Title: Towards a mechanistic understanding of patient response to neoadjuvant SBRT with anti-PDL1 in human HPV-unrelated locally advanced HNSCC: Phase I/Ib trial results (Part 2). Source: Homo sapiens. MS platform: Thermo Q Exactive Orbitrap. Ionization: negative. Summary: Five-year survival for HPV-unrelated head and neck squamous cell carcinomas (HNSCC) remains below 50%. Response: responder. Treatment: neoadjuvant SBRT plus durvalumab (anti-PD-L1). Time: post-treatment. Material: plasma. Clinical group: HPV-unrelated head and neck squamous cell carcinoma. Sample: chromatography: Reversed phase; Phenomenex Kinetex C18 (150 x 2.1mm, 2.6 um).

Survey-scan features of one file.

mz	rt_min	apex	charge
245.175	3.84	2.3e4	-
287.223	3.84	2.2e4	-
352.856	3.84	2.0e4	-
593.478	3.84	2.0e4	-
259.191	3.84	1.9e4	-
763.559	3.84	1.8e4	-
221.066	3.84	1.7e4	-
162.019	3.84	1.4e4	-
354.852	3.84	1.4e4	-
346.055	3.84	1.4e4	-
155.107	3.84	1.3e4	-
202.949	3.84	1.2e4	-
168.998	3.84	1.1e4	-
276.874	3.84	2.2e5	-
378.241	3.84	1.6e5	1
76.968	3.84	1.5e5	-
584.357	3.84	1.2e5	1
568.362	3.84	1.2e5	1
299.099	3.84	1.1e5	-
178.944	3.84	9.9e4	-
199.896	3.84	7.4e4	-
348.001	3.84	7.0e4	-
580.325	3.84	6.3e4	1
278.870	3.84	6.3e4	-
277.874	3.84	4.7e4	-
274.879	3.84	4.7e4	-
818.553	3.84	4.1e4	1
376.226	3.84	3.9e4	-
199.169	3.84	3.6e4	-
240.076	3.84	3.4e4	-
299.044	3.84	2.9e4	-
158.992	3.84	2.9e4	-
820.568	3.84	2.5e4	-
269.212	3.84	2.3e4	-
202.902	3.84	2.2e4	-
842.554	3.84	2.0e4	-
99.970	3.84	1.9e4	-
273.207	3.84	1.7e4	-
558.333	3.84	1.6e4	-
270.812	3.84	1.6e4	-
299.259	3.84	1.5e4	-
257.212	3.84	1.5e4	-
206.905	3.84	1.4e4	-
229.108	3.84	1.3e4	-
299.958	3.84	1.3e4	-
130.050	3.84	1.2e4	-
105.018	3.84	1.2e4	-
151.039	3.84	1.1e4	-
179.944	3.84	1.1e4	-
259.119	3.84	1.0e4	-
114.935	3.85	1.8e5	-
221.121	3.85	1.2e5	-
116.933	3.85	8.8e4	-
95.979	3.85	8.5e4	-
237.871	3.85	5.9e4	-
238.870	3.85	5.7e4	-
234.872	3.85	5.2e4	-
133.013	3.85	4.2e4	-
307.958	3.85	3.9e4	-
306.960	3.85	3.4e4	-
240.907	3.85	2.8e4	-
437.267	3.85	1.5e4	-
164.010	3.85	1.4e4	-
217.071	3.85	1.2e4	-
96.983	3.86	1.4e4	-
151.061	3.86	9.5e3	-
89.990	3.86	8.2e3	-
246.939	3.87	2.8e4	-
150.888	3.87	2.0e4	-
308.955	3.87	1.6e4	-
112.936	3.87	1.1e4	-
196.894	3.88	4.6e4	-
493.389	3.88	2.4e4	-
80.010	3.88	1.9e4	-
118.898	3.88	1.8e4	-
240.081	3.88	1.8e4	-
380.257	3.88	1.6e4	-
595.494	3.88	1.4e4	-
98.965	3.88	1.3e4	-
181.013	3.88	1.3e4	-
66.009	3.88	1.3e4	-
178.883	3.88	1.0e4	-
143.914	3.89	1.8e4	-
239.871	3.90	3.5e4	-
214.859	3.90	2.1e4	-
118.997	3.90	1.2e4	-
310.855	3.90	1.1e4	-
310.978	3.90	1.0e4	-
130.997	3.90	8.5e3	-
183.102	3.90	8.3e3	-
215.009	3.91	1.1e5	-
147.029	3.91	5.5e4	-
236.870	3.91	3.3e4	-
142.974	3.91	1.0e4	-
198.953	3.91	8.6e3	-
256.846	3.91	7.8e3	-
146.023	3.91	4.2e4	-
372.970	3.91	9.6e3	-
171.910	3.92	1.6e4	-
149.060	3.92	9.1e3	-
220.886	3.92	9.0e3	-
104.034	3.92	8.6e3	-
111.007	3.93	2.2e5	-
137.891	3.93	1.9e5	-
78.957	3.93	1.7e5	-
173.008	3.93	1.2e5	-
240.870	3.93	8.4e4	-
129.018	3.93	7.1e4	-
161.099	3.93	5.3e4	-
346.993	3.93	4.5e4	-
138.889	3.93	4.1e4	-
200.903	3.93	1.3e4	-
321.041	3.93	1.0e4	-
219.175	3.93	9.4e3	-
115.013	3.93	8.9e3	-
155.081	3.93	8.8e3	-
352.856	3.93	8.3e3	-
306.857	3.93	7.5e3	-
161.893	3.93	1.8e5	-
290.945	3.93	6.8e4	1
244.939	3.93	6.4e4	-
294.993	3.93	5.0e4	-
93.027	3.93	3.3e4	-
242.872	3.93	3.2e4	-
329.030	3.93	2.3e4	-
176.935	3.93	1.8e4	-
202.928	3.93	1.7e4	-
140.964	3.93	1.7e4	-
93.021	3.93	1.2e4	-
293.997	3.93	1.2e4	-
185.954	3.93	1.2e4	-
312.927	3.93	1.1e4	-
568.772	3.93	1.1e4	-
227.041	3.93	1.1e4	-
130.050	3.93	1.0e4	-
309.856	3.93	1.0e4	-
152.034	3.93	7.8e3	-
158.892	3.94	1.8e5	-
184.954	3.94	1.0e5	-
294.831	3.94	9.5e4	-
174.946	3.94	4.5e4	-
200.949	3.94	3.6e4	-
207.105	3.94	2.1e4	-
273.942	3.94	1.3e4	-
234.819	3.94	1.3e4	-
232.978	3.94	1.1e4	-
300.100	3.94	8.2e3	-
218.851	3.95	1.0e4	-
312.855	3.95	1.1e4	-
632.172	3.96	1.4e4	-
217.853	3.97	3.7e4	-
97.028	3.97	9.8e3	-
227.104	3.97	6.4e3	-
164.894	3.97	2.0e5	-
158.892	3.97	1.7e5	-
216.853	3.97	1.6e5	-
295.831	3.97	2.9e4	-
156.959	3.97	2.6e4	-
426.022	3.97	2.3e4	-
213.185	3.97	1.7e4	-
440.860	3.97	1.7e4	-
348.997	3.97	1.5e4	-
292.837	3.97	1.2e4	-
138.895	3.98	1.1e4	-
147.019	3.98	1.0e4	-
139.039	3.98	9.8e3	-
170.071	3.98	8.2e3	-
66.010	4.00	1.4e4	-
210.078	4.01	1.8e4	-
340.796	4.01	1.3e4	-
200.057	4.01	1.1e4	-
94.970	4.01	9.5e3	-
112.003	4.01	8.9e3	-
125.059	4.01	8.3e3	-
255.099	4.01	6.6e3	-
78.917	4.02	9.1e3	-
231.088	4.02	8.4e3	-
83.031	4.03	3.7e4	-
216.088	4.03	2.4e4	-
96.044	4.03	2.2e4	-
146.054	4.03	1.7e4	-
162.077	4.03	1.4e4	-
176.082	4.03	1.4e4	-
155.035	4.03	1.3e4	-
172.070	4.03	1.3e4	-
169.122	4.03	1.1e4	-
230.104	4.03	1.0e4	-
218.104	4.03	9.7e3	-
98.965	4.03	8.9e3	-
237.089	4.03	8.4e3	-
195.905	4.04	1.6e5	-
192.910	4.04	4.8e4	-
115.029	4.04	3.0e4	-
190.073	4.04	2.7e4	-
118.950	4.04	2.1e4	-
505.988	4.04	1.7e4	-
117.002	4.04	1.6e4	-
228.088	4.04	1.6e4	-
123.066	4.04	1.2e4	-
149.059	4.04	1.1e4	-
